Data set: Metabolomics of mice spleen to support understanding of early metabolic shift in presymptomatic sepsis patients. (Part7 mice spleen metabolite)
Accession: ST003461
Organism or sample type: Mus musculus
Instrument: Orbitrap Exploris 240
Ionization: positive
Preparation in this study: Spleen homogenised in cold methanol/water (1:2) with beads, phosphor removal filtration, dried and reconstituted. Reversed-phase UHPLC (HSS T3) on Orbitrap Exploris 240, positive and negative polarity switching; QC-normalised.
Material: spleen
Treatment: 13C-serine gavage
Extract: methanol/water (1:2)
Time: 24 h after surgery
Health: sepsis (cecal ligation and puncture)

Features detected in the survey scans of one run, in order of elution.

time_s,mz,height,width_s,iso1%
439,155.107,8.2e5,7,-
439,83.086,6.9e5,4,-
439,195.099,5.5e5,3,-
439,173.117,4.2e5,6,-
439,154.123,3.3e5,4,-
440,213.160,1.8e6,3,-
440,396.226,7.9e5,3,-
440,844.451,3.5e5,5,-
440,146.118,4.9e5,5,-
441,211.094,7.8e5,3,-
441,129.091,7.3e5,3,-
442,780.400,1.2e6,2,-
442,198.149,1.1e6,3,-
442,780.201,9.0e5,3,-
442,779.999,7.6e5,3,-
442,200.074,6.3e5,3,-
442,776.251,4.6e5,3,-
442,89.071,1.5e6,3,-
442,177.127,1.0e6,3,-
442,186.149,5.9e5,3,-
442,776.082,4.8e5,3,-
443,254.173,3.0e6,3,-
443,255.207,2.5e6,3,-
443,222.146,1.8e6,3,-
443,207.159,1.8e6,3,-
443,183.138,1.2e6,3,-
443,151.096,5.4e5,5,-
444,95.086,1.1e6,3,-
444,225.043,8.4e5,3,-
444,201.149,6.6e5,3,-
444,649.426,2.9e6,3,-
444,289.212,1.2e6,3,-
445,479.321,1.7e6,4,-
445,818.193,1.4e6,3,-
445,654.957,1.2e6,3,-
445,828.509,8.1e5,5,-
445,798.601,7.0e5,5,-
446,766.952,3.0e6,5,-
446,766.989,3.0e6,3,-
446,739.562,2.8e6,2,-
